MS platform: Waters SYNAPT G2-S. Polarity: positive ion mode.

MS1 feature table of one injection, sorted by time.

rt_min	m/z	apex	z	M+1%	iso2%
0.34	159.957	4.3e2	-	-	-
0.41	129.139	2.3e3	-	-	-
0.41	113.965	3.2e2	-	-	-
0.44	225.987	7.0e3	-	-	-
0.44	126.973	3.3e3	-	-	-
0.46	138.973	7.9e3	-	-	-
0.46	189.047	7.0e3	-	-	-
0.46	143.042	5.8e3	-	-	-
0.46	186.959	4.9e3	-	-	-
0.46	144.992	1.9e3	-	-	-
0.48	273.144	3.0e3	-	-	-
0.48	310.169	2.4e3	-	-	-
0.49	347.122	6.8e3	-	-	-
0.49	189.160	3.4e3	-	-	-
0.53	112.052	2.1e3	-	-	-
0.55	160.097	4.0e3	-	-	-
0.55	689.210	1.7e3	1	33	-
0.55	293.063	1.5e3	-	-	-
0.55	157.061	8.7e2	-	-	-
0.57	102.055	3.5e3	-	-	-
0.57	129.102	3.4e3	-	-	-
0.57	152.082	2.9e3	-	-	-
0.57	156.077	2.9e3	-	-	-
0.57	277.090	1.5e3	-	-	-
0.57	172.108	7.3e2	-	-	-
0.57	142.069	5.3e2	-	-	-
0.57	244.079	4.3e2	-	-	-
0.59	170.092	8.0e3	-	-	-
0.59	527.157	6.4e3	1	19	-
0.59	187.108	4.7e3	-	-	-
0.59	132.066	2.9e3	-	-	-
0.59	351.176	2.7e3	-	-	-
0.59	239.139	2.6e3	-	-	-
0.59	260.113	2.5e3	-	-	-
0.59	176.128	1.7e3	-	-	-
0.59	258.145	1.7e3	-	-	-
0.59	255.134	1.5e3	-	-	-
0.59	112.076	1.3e3	-	-	-
0.59	147.113	1.3e3	-	-	-
0.59	318.131	1.2e3	-	-	-
0.59	867.238	1.0e3	-	-	-
0.59	109.076	9.7e2	-	-	-
0.59	278.122	9.4e2	-	-	-
0.59	303.165	8.2e2	-	-	-
0.59	244.166	8.0e2	-	-	-
0.59	320.147	6.8e2	-	-	-
0.59	146.027	5.9e2	-	-	-
0.61	110.060	8.0e3	-	-	-
0.61	231.170	6.7e3	-	-	-
0.61	124.087	6.6e3	-	-	-
0.61	128.107	6.3e3	-	-	-
0.61	166.098	4.9e3	-	-	-
0.61	186.022	4.8e3	-	-	-
0.61	250.038	4.3e3	-	-	-
0.61	150.078	3.9e3	-	-	-
0.61	298.092	3.4e3	-	-	-
0.61	183.113	2.9e3	-	-	-
0.61	101.060	2.8e3	-	-	-
0.61	194.092	2.6e3	-	-	-
0.61	333.163	2.4e3	-	-	-
0.61	291.155	2.4e3	-	-	-
0.61	282.109	2.2e3	-	-	-
0.61	211.108	2.0e3	-	-	-
0.61	216.098	1.5e3	-	-	-
0.61	324.096	1.4e3	-	-	-
0.61	199.108	1.4e3	-	-	-
0.61	269.126	1.4e3	-	-	-
0.61	204.032	1.3e3	-	-	-
0.61	242.102	1.3e3	-	-	-
0.61	175.119	1.1e3	-	-	-
0.61	218.102	7.5e2	-	-	-
0.61	158.027	7.4e2	-	-	-
0.61	288.119	7.3e2	-	-	-
0.61	363.068	6.8e2	-	-	-
0.61	315.085	5.6e2	-	-	-
0.63	268.946	5.0e3	-	-	-
0.63	252.972	4.4e3	-	-	-
0.63	217.155	3.4e3	-	-	-
0.63	313.052	3.1e3	-	-	-
0.63	172.061	3.0e3	-	-	-
0.63	261.145	2.7e3	-	-	-
0.63	130.123	2.6e3	-	-	-
0.63	138.091	2.6e3	-	-	-
0.63	265.113	2.1e3	-	-	-
0.63	343.062	1.2e3	-	-	-
0.63	290.928	8.0e2	-	-	-
0.64	407.031	7.7e3	1	28	-
0.64	152.057	5.2e3	-	-	-
0.64	165.103	5.1e3	-	-	-
0.64	341.047	3.7e3	-	-	-
0.64	210.060	2.4e3	-	-	-
0.64	389.020	2.1e3	-	-	-
0.64	393.983	2.0e3	-	-	-
0.64	115.050	1.7e3	-	-	-
0.64	175.024	9.0e2	-	-	-
0.64	129.018	8.9e2	-	-	-
0.64	279.094	5.4e2	-	-	-
0.66	171.076	6.2e3	-	-	-
0.66	429.079	4.8e3	-	-	-
0.66	248.113	3.3e3	-	-	-
